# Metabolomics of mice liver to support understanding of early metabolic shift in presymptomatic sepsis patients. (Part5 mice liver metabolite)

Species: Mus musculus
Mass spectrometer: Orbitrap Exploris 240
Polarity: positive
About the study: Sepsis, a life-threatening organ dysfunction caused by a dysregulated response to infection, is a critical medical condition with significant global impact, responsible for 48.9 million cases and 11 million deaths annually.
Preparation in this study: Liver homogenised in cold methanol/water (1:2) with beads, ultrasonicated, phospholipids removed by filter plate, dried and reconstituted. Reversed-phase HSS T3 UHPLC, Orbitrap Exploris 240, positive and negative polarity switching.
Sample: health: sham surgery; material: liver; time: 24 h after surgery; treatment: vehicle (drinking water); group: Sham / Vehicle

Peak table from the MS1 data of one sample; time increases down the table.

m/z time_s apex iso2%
132.958 8 8.5e5 -
117.959 8 4.7e5 -
114.066 9 9.0e4 -
150.969 13 7.8e5 -
417.840 13 1.6e5 -
403.860 13 1.0e5 -
485.811 13 8.2e4 -
159.013 14 7.3e5 -
431.819 14 4.2e5 -
429.824 14 1.0e5 -
173.029 15 2.5e5 -
88.968 15 1.5e5 -
308.900 16 9.6e4 -
131.961 16 9.4e4 -
130.963 16 9.3e4 -
118.979 16 8.2e4 -
150.969 16 1.0e6 -
89.964 16 5.4e5 -
191.972 16 4.0e5 -
97.966 16 1.0e5 -
164.984 16 8.8e4 -
137.970 16 8.6e4 -
79.956 17 5.1e5 -
104.963 17 3.3e5 -
264.873 17 3.1e5 -
73.969 17 2.7e5 -
263.889 17 2.7e5 17
96.982 17 2.3e5 -
81.954 17 2.2e5 -
400.800 17 1.9e5 -
282.883 17 1.4e5 -
115.963 17 1.3e5 -
98.980 17 1.2e5 -
281.899 17 1.1e5 -
103.979 17 8.9e4 -
158.017 17 8.0e4 -
121.954 17 7.9e4 -
418.811 18 1.1e5 -
258.901 18 8.4e4 -
433.818 19 7.8e4 -
118.086 20 8.3e5 -
157.018 20 8.7e4 -
118.086 25 8.1e5 -
89.964 31 5.2e5 -
132.958 35 5.1e5 -
480.836 35 1.2e5 -
89.964 37 6.3e5 -
462.825 41 2.6e5 -
89.964 42 6.1e5 -
172.992 42 1.8e5 -
89.964 46 6.9e5 -
135.969 46 3.8e5 -
90.971 46 1.0e5 -
484.828 50 9.6e4 -
89.964 51 6.6e5 -
176.972 51 1.9e5 -
265.145 55 9.1e5 46
303.148 55 9.1e5 -
293.119 55 8.4e5 46
204.220 55 5.3e5 -
112.112 55 3.9e5 -
130.142 55 2.5e5 -
449.078 55 2.4e5 42
297.115 55 1.9e5 -
259.143 55 1.6e5 -
118.966 55 1.6e5 -
329.096 55 1.2e5 -
85.089 55 1.2e5 -
256.134 55 1.0e5 -
302.140 55 9.6e4 -
93.602 55 9.0e4 -
331.093 55 7.6e4 -
118.086 55 7.7e5 -
84.044 57 2.9e5 -
72.081 58 1.0e6 -
208.087 58 3.8e5 -
75.092 58 2.4e5 -
210.085 58 1.7e5 -
147.163 58 1.6e5 -
246.090 58 1.3e5 -
162.956 58 1.0e5 -
248.090 58 2.5e5 -
250.086 58 1.0e5 -
218.186 60 1.2e5 -
86.993 61 7.5e5 12
101.008 61 6.8e5 15
105.003 61 6.8e5 15
132.998 61 5.5e5 21
218.984 61 4.1e5 27
216.951 61 3.9e5 -
130.965 61 3.5e5 -
148.976 61 2.9e5 -
102.970 61 2.7e5 -
232.923 61 2.6e5 16
234.961 61 2.1e5 -
114.988 61 2.1e5 -
232.999 61 2.0e5 -
151.009 61 2.0e5 -
248.900 61 1.8e5 -
147.014 61 1.8e5 -
116.986 61 1.7e5 -
249.949 61 1.6e5 -
68.982 61 1.6e5 -
137.029 61 1.6e5 -
86.009 61 1.2e5 -
125.953 61 1.2e5 -
133.035 61 1.1e5 -
250.933 61 1.0e5 -
231.939 61 9.5e4 -
104.019 61 9.4e4 -
165.024 61 8.0e4 -
74.096 62 2.0e5 -
89.964 63 5.9e5 -
115.087 64 1.0e6 -
155.079 64 8.5e5 -
70.065 64 5.1e5 -
138.053 64 1.4e5 -
247.038 64 1.3e5 -
191.077 65 8.7e5 -
193.035 65 8.6e5 -
90.977 65 7.2e5 -
226.951 65 3.8e5 -
84.081 65 3.0e5 -
158.964 65 2.6e5 -
129.102 65 1.1e5 -
261.037 65 7.6e4 -
236.907 65 7.6e4 -
124.923 65 1.1e6 -
276.871 65 5.9e5 -
158.922 65 5.7e5 -
164.930 65 5.3e5 -
84.911 65 4.8e5 -
142.948 65 4.3e5 -
120.966 65 3.4e5 -
156.042 65 3.4e5 -
268.855 65 2.4e5 -
86.909 65 1.9e5 -
169.930 65 9.5e4 -
275.877 65 9.3e4 -
298.993 65 9.1e4 -
102.055 66 1.8e5 -
164.074 66 8.4e4 -
205.047 66 7.7e4 -
144.102 67 1.1e5 -
98.984 67 1.1e5 -
142.026 67 1.0e5 -
88.039 67 8.6e5 -
218.150 67 8.4e5 -
191.139 67 4.5e5 -
213.098 67 4.2e5 -
198.097 67 3.7e5 -
243.026 67 7.6e4 -
251.037 68 1.0e6 -
148.004 68 7.8e5 -
108.011 68 6.8e5 -
163.978 68 6.7e5 -
133.061 68 4.8e5 -
157.074 68 3.7e5 -
95.060 68 3.4e5 -
116.034 68 3.3e5 -
275.171 68 2.6e5 -
74.024 68 2.3e5 -
265.139 68 2.2e5 -
83.060 68 1.8e5 -
127.021 68 1.6e5 -
175.964 68 1.2e5 -
178.059 68 1.1e5 -
87.055 68 9.1e4 -
86.096 69 9.1e5 -
206.055 69 6.6e5 -
196.968 69 4.0e5 -
125.000 69 3.8e5 -
313.310 69 1.6e5 -
197.952 69 1.3e5 -
204.087 69 1.2e5 -
256.002 69 8.9e4 -
325.001 69 7.7e4 -
216.063 69 7.4e5 -
290.100 69 4.6e5 -
367.139 69 4.5e5 -
248.160 69 1.8e5 -
172.992 69 1.6e5 -
198.053 69 1.6e5 -
283.998 69 1.4e5 -
175.144 70 1.0e6 -
110.027 70 5.7e5 -
189.980 70 5.6e5 -
91.058 70 3.4e5 -
266.123 71 2.4e5 -
290.087 71 1.7e5 -
72.044 71 1.3e5 -
308.098 71 1.3e5 -
148.977 71 9.0e4 -
74.060 71 9.6e5 -
227.114 71 7.3e5 -
560.079 71 5.7e5 -
101.071 71 4.0e5 -
185.032 71 3.4e5 -
194.058 71 2.7e5 -
169.058 71 2.5e5 -
179.055 71 2.2e5 -
326.108 71 2.1e5 -
247.001 71 1.6e5 -
115.039 71 1.5e5 -
148.074 71 1.4e5 -
275.173 72 3.7e5 -
118.966 72 9.8e4 -
219.990 72 9.7e4 -
237.181 73 6.2e5 -
119.118 73 2.7e5 -
260.135 73 2.7e5 -
178.107 73 2.0e5 -
247.058 73 1.9e5 -
132.065 73 1.5e5 -
257.124 73 1.2e5 -
158.092 73 1.1e5 -
177.087 73 1.1e5 -
204.098 73 1.0e5 -
176.116 73 8.5e4 -
84.044 73 1.1e6 -
284.107 73 7.7e5 -
153.092 73 5.8e5 -
164.109 73 5.6e5 -
85.028 73 3.9e5 -
247.985 73 3.4e5 -
308.151 73 3.3e5 -
239.150 73 1.8e5 -
276.155 73 1.8e5 -
140.143 73 1.6e5 -
349.033 73 1.4e5 -
163.112 73 1.4e5 -
210.134 73 1.4e5 -
127.039 73 1.3e5 -
284.135 73 1.2e5 -
135.081 73 1.1e5 -
162.124 73 1.1e5 -
76.076 73 9.4e4 -
282.155 73 8.4e4 -
154.134 74 5.6e5 -
145.050 74 4.6e5 -
280.995 74 4.5e5 -
163.060 74 4.3e5 -
124.087 74 3.6e5 -
232.140 74 3.2e5 -
149.064 74 3.2e5 -
277.139 74 1.9e5 -
106.086 74 1.2e5 -
97.028 74 1.2e5 -
383.116 75 8.9e5 -
160.097 75 8.3e5 -
262.151 75 5.6e5 -
234.108 75 3.5e5 -
175.058 75 5.0e5 -
162.112 75 3.1e5 -
132.102 75 1.7e5 -
90.091 76 1.3e5 -
161.128 76 1.2e5 -
310.113 77 9.4e4 -
119.084 77 7.8e5 -
156.042 77 2.8e5 -
219.170 77 2.5e5 -
118.943 77 1.8e5 -
190.107 77 1.8e5 -
140.068 77 1.4e5 -
72.937 77 7.7e4 -
159.076 78 3.5e5 -
166.053 79 8.8e5 -
233.063 79 3.5e5 -
210.097 79 2.3e5 -
176.103 79 2.1e5 -
249.037 79 1.5e5 -
228.108 79 1.5e5 -
148.097 79 1.1e5 -
74.024 79 9.1e4 -
75.026 79 7.9e4 -
168.087 79 9.6e5 -
146.081 79 2.5e5 -
189.016 79 2.3e5 -
118.062 79 1.6e5 -
257.248 79 1.3e5 -
164.128 79 1.1e5 -
150.076 80 3.6e5 -
133.050 80 2.6e5 -
86.096 80 1.3e5 -
132.066 80 1.2e5 -
196.082 80 9.0e4 -
186.076 81 9.3e5 -
222.097 81 7.2e5 -
218.114 81 6.5e5 -
138.055 81 3.9e5 -
168.066 81 3.3e5 -
184.073 81 3.1e5 -
177.087 81 2.7e5 -
144.065 81 1.8e5 -
286.961 81 1.7e5 -
235.092 81 1.1e5 -
134.081 81 8.6e4 -
69.034 82 4.8e5 -
159.051 82 4.0e5 -
116.045 82 2.7e5 -
181.033 82 2.2e5 -
144.102 82 2.1e5 -
192.979 83 3.5e5 -
115.037 83 3.0e5 -
168.044 83 2.9e5 -
222.134 83 1.4e5 -
69.137 83 1.0e6 -
172.166 83 9.7e5 -
111.148 83 5.0e5 -
114.055 83 2.5e5 -
288.248 83 1.8e5 -
68.130 83 1.5e5 -
184.094 83 9.0e4 -
332.274 84 1.0e6 -
163.110 84 9.7e5 -
85.028 84 9.2e5 -
203.086 84 6.0e5 -
129.066 84 1.7e5 -
275.135 84 1.2e5 -
115.963 84 1.2e5 -
252.897 84 1.1e5 -
107.070 84 1.0e5 -
114.066 84 7.6e4 -
89.964 85 5.7e5 -
560.079 85 2.6e5 -
140.070 85 1.3e5 -
69.045 85 6.9e5 -
147.076 85 1.2e5 -
304.162 86 5.6e5 -
138.055 86 5.5e5 -
235.092 86 1.5e5 -
76.076 86 1.2e5 -
131.118 86 1.0e5 -
130.050 86 9.6e4 -
115.039 86 8.3e4 -
197.092 87 1.5e5 -
215.995 88 5.9e5 -
144.066 88 4.6e5 -
222.097 88 4.5e5 -
210.089 88 2.6e5 -
161.092 88 2.3e5 -
98.060 88 1.3e5 -
104.107 89 8.4e5 -
132.102 89 2.4e5 -
120.066 90 2.3e5 -
249.063 90 1.3e5 -
173.042 90 9.8e5 -
168.087 90 4.9e5 -
260.053 90 3.5e5 -
150.076 90 2.5e5 -
465.169 90 1.3e5 -
115.087 90 1.0e5 -
132.066 90 9.8e4 -
168.065 91 7.9e5 -
294.118 91 4.4e5 -
176.128 91 4.3e5 -
69.045 92 5.2e5 4
360.150 92 1.3e5 -
111.055 92 1.3e5 -
345.078 92 9.0e5 -
147.076 92 6.9e5 -
89.964 92 5.3e5 -
192.123 92 4.5e5 -
269.117 92 4.4e5 -
73.969 92 3.7e5 -
286.114 92 3.2e5 -
100.076 92 2.5e5 -
224.113 92 1.5e5 -
246.181 93 1.0e6 -
87.044 93 7.0e5 -
162.076 93 6.5e5 -
104.107 93 6.4e5 -
162.956 93 6.3e5 -
191.103 93 5.2e5 -
219.097 93 4.3e5 -
201.087 93 3.9e5 -
133.074 93 3.7e5 -
157.061 93 2.8e5 -
130.086 93 2.8e5 -
252.144 93 2.8e5 -
143.082 93 2.7e5 -
161.092 93 2.7e5 -
97.028 93 2.5e5 -
102.055 93 2.4e5 -
188.128 93 2.4e5 -
163.940 93 2.3e5 -
172.992 93 2.3e5 -
244.166 93 2.1e5 -
218.113 93 2.0e5 -
481.014 93 2.0e5 -
276.192 93 1.9e5 -
177.956 93 1.6e5 -
148.060 93 1.6e5 -
134.961 93 1.5e5 -
88.022 93 1.4e5 -
218.150 93 1.3e5 -
200.103 93 1.3e5 -
304.162 93 1.3e5 -
227.114 93 1.2e5 -
72.961 93 1.1e5 -
